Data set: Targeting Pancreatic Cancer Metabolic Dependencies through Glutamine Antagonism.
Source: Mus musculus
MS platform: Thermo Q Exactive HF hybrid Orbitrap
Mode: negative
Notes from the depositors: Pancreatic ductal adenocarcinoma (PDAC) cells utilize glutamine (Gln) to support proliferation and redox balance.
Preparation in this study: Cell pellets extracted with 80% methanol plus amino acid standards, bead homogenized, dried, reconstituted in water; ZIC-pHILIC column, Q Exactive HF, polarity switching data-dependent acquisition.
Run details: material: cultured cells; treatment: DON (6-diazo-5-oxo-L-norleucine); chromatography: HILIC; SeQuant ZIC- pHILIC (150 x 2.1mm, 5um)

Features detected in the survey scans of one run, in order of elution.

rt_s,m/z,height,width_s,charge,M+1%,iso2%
1496,102.988,7.5e4,23,-,-,-
1496,78.005,5.9e4,28,-,-,-
1496,121.980,5.0e4,26,-,-,-
1498,78.032,1.1e5,9,-,-,-
1498,162.884,7.8e4,22,-,-,-
1498,77.986,7.4e4,8,-,-,-
1498,134.972,7.4e4,29,-,-,-
1498,91.036,6.4e4,39,-,-,-
1498,228.807,4.6e4,17,-,-,-
1499,611.093,4.5e4,5,-,-,-
1499,178.933,3.3e4,21,-,-,-
1500,78.031,1.2e5,15,-,-,-
1500,487.729,6.8e4,9,-,-,-
1500,121.932,5.5e4,13,-,-,-
1500,216.691,5.1e4,9,-,-,-
1500,282.251,5.0e4,49,-,-,-
1500,487.371,4.8e4,10,-,-,-
1501,77.989,9.1e4,26,-,-,-
1501,162.934,5.3e4,9,-,-,-
1501,93.739,3.8e4,8,-,-,-
1501,92.024,3.4e4,5,-,-,-
1502,140.947,1.6e5,25,-,-,-
1502,166.918,8.2e4,20,-,-,-
1502,121.843,8.0e4,16,-,-,-
1502,284.267,4.4e4,33,-,-,-
1502,77.991,3.1e4,8,-,-,-
1504,487.548,1.2e5,10,-,-,-
1504,125.898,5.1e4,15,-,-,-
1505,120.971,3.2e4,6,-,-,-
1505,162.508,2.8e4,8,-,-,-
1506,114.935,1.4e5,41,-,-,-
1506,80.024,3.1e4,10,-,-,-
1508,244.905,8.4e4,22,-,-,-
1508,127.896,3.4e4,50,-,-,-
1509,77.998,8.3e4,5,-,-,-
1509,162.468,3.5e4,5,-,-,-
1509,114.900,2.7e4,22,-,-,-
1510,121.912,7.4e4,5,-,-,-
1510,78.031,3.6e4,9,-,-,-
1511,91.005,6.8e4,48,-,-,-
1511,204.912,5.0e4,17,-,-,-
1511,198.864,3.2e4,13,-,-,-
1513,78.020,5.2e4,6,-,-,-
1516,91.037,6.0e4,22,-,-,-
1516,100.966,5.5e4,4,-,-,-
1516,157.123,2.8e4,40,-,-,-
1518,121.912,3.2e4,11,-,-,-
1520,91.005,6.0e4,20,-,-,-
1520,93.018,5.2e4,9,-,-,-
1523,94.996,5.0e4,14,-,-,-
1526,125.899,1.5e5,32,-,-,-
1527,126.904,1.3e5,195,-,-,-
1527,156.907,4.8e4,29,-,-,-
1527,165.019,2.7e4,22,-,-,-
1529,93.018,5.1e4,108,-,-,-
1532,94.997,5.1e4,10,-,-,-
1534,116.927,1.6e5,25,-,-,-
1534,408.853,5.9e4,13,1,11,-
1536,194.905,7.3e4,20,-,-,-
1536,456.833,5.1e4,13,-,-,-
1536,355.871,4.4e4,17,-,-,-
1536,232.924,4.3e4,24,-,-,-
1536,375.868,4.2e4,14,-,-,-
1536,522.805,2.8e4,14,-,-,-
1537,94.963,9.2e4,29,-,-,-
1538,416.841,1.6e5,11,1,5,4
1538,173.957,3.9e4,24,-,-,-
1540,310.877,1.7e5,11,1,2,6
1540,350.869,1.6e5,11,1,3,6
1540,139.006,4.2e4,31,-,-,-
1541,94.996,9.9e4,27,-,-,-
1541,135.970,6.2e4,81,-,-,-
1541,91.036,5.6e4,17,-,-,-
1541,472.807,4.0e4,9,-,-,-
1541,166.092,2.8e4,24,-,-,-
1541,165.018,2.6e4,18,-,-,-
1543,366.843,9.9e4,10,-,-,-
1543,432.815,8.3e4,10,-,-,-
1543,167.057,2.8e4,21,-,-,-
1544,178.933,1.6e5,13,-,-,-
1544,326.851,1.4e5,11,-,-,-
1544,448.789,7.1e4,10,-,-,-
1544,488.781,2.9e4,10,-,-,-
1544,167.057,2.9e4,35,-,-,-
1546,156.907,2.9e4,33,-,-,-
1547,382.817,7.9e4,10,-,-,-
1547,156.951,2.8e4,17,-,-,-
1548,342.825,1.4e5,13,1,3,16
1548,91.005,5.8e4,10,-,-,-
1548,464.762,4.8e4,13,-,-,-
1550,95.979,1.8e5,40,-,-,-
1550,94.963,9.9e4,10,-,-,-
1550,398.791,7.6e4,15,-,-,-
1550,166.014,2.7e4,32,-,-,-
1551,480.736,4.6e4,36,-,-,-
1553,278.851,3.6e4,40,-,-,-
1556,96.001,3.9e4,8,-,-,-
1557,496.710,4.8e4,29,-,-,-
1558,116.982,7.9e4,14,-,-,-
1558,72.980,4.4e4,17,-,-,-
1558,72.958,3.3e4,30,-,-,-
1558,95.968,3.1e4,30,-,-,-
1560,376.770,3.7e4,26,-,-,-
1561,182.930,4.0e4,32,-,-,-
1562,198.904,1.8e5,18,-,-,-
1562,125.899,1.4e5,39,-,-,-
1562,430.738,4.9e4,22,-,-,-
1562,512.684,3.3e4,19,-,-,-
1562,336.817,3.3e4,26,-,-,-
1564,238.859,1.3e5,22,-,-,-
1564,374.772,1.1e5,23,1,5,-
1564,94.963,1.0e5,26,-,-,-
1564,74.967,9.8e4,22,-,-,-
1564,72.957,4.8e4,25,-,-,-
1564,95.967,4.2e4,25,-,-,-
1564,294.825,3.4e4,29,-,-,-
1565,96.002,4.4e4,14,-,-,-
1566,116.981,8.7e4,18,-,-,-
1566,72.980,4.9e4,19,-,-,-
1569,116.936,6.2e4,15,-,-,-
1569,360.796,3.0e4,36,-,-,-
1569,121.892,2.6e4,14,-,-,-
1570,126.904,1.0e5,68,-,-,-
1570,414.765,7.6e4,32,-,-,-
1572,358.799,1.4e5,33,-,-,-
1572,91.005,5.9e4,26,-,-,-
1575,91.037,5.7e4,16,-,-,-
1577,94.996,1.1e5,16,-,-,-
1579,94.963,1.1e5,8,-,-,-
1579,464.762,3.7e4,15,-,-,-
1579,121.889,2.7e4,14,-,-,-
1580,342.825,1.1e5,18,1,4,-
1583,382.817,5.9e4,15,-,-,-
1584,139.006,6.4e4,26,-,-,-
1584,448.789,3.8e4,15,-,-,-
1584,168.049,2.8e4,52,-,-,-
1584,121.890,2.8e4,22,-,-,-
1584,135.029,2.6e4,46,-,-,-
1586,91.037,5.0e4,18,-,-,-
1587,94.963,1.1e5,8,-,-,-
1587,326.851,9.9e4,21,-,-,-
1587,91.005,5.7e4,36,-,-,-
1588,178.933,1.4e5,27,-,-,-
1588,366.843,5.3e4,21,-,-,-
1588,432.815,3.3e4,20,-,-,-
1588,167.057,2.9e4,14,-,-,-
1590,94.996,1.1e5,8,-,-,-
1590,91.036,5.4e4,18,-,-,-
1590,76.981,2.8e4,18,-,-,-
1591,91.005,5.0e4,20,-,-,-
1593,139.006,7.1e4,9,-,-,-
1594,94.963,1.1e5,7,-,-,-
1594,166.015,3.3e4,44,-,-,-
1594,416.841,3.0e4,40,-,-,-
1594,76.957,2.8e4,14,-,-,-
1597,350.869,6.0e4,32,-,-,-
1598,94.996,1.1e5,15,-,-,-
1598,310.877,1.0e5,32,-,-,-
1602,165.018,4.4e4,36,-,-,-
1602,167.057,3.5e4,54,-,-,-
1605,127.983,3.2e4,30,-,-,-
1607,139.006,9.0e4,24,-,-,-
1607,172.917,3.6e4,24,-,-,-
1607,155.946,2.7e4,24,-,-,-
1607,140.977,2.7e4,19,-,-,-
1608,94.963,1.2e5,21,-,-,-
1612,155.946,3.1e4,21,-,-,-
1616,114.935,1.3e5,19,-,-,-
1618,135.970,4.4e4,74,-,-,-
1619,94.996,1.2e5,35,-,-,-
1619,91.036,5.2e4,15,-,-,-
1622,172.916,4.0e4,30,-,-,-
1625,77.968,3.6e4,123,-,-,-
1627,166.093,3.3e4,22,-,-,-
1629,122.966,1.2e5,158,-,-,-
1630,94.963,1.2e5,34,-,-,-
1630,125.899,8.9e4,27,-,-,-
1630,400.867,3.7e4,83,-,-,-
1631,114.935,1.3e5,11,-,-,-
1631,172.916,4.4e4,7,-,-,-
1631,127.983,3.2e4,33,-,-,-
1631,166.015,3.1e4,18,-,-,-
1631,76.957,2.7e4,11,-,-,-
1635,114.935,1.3e5,10,-,-,-
1635,121.891,2.6e4,23,-,-,-
1640,134.972,3.1e4,112,-,-,-
1641,139.006,9.3e4,29,-,-,-
1641,126.904,8.7e4,158,-,-,-
1641,93.018,4.5e4,12,-,-,-
1642,172.916,4.3e4,22,-,-,-
1645,140.977,3.4e4,23,-,-,-
1646,155.946,3.9e4,23,-,-,-
1648,78.958,1.3e5,107,-,-,-
1648,94.996,1.2e5,12,-,-,-
1648,172.998,4.5e4,18,-,-,-
1648,166.092,3.2e4,18,-,-,-
1648,128.035,2.8e4,29,-,-,-
1649,165.019,6.0e4,89,-,-,-
1649,91.036,5.3e4,19,-,-,-
1650,139.006,1.0e5,32,-,-,-
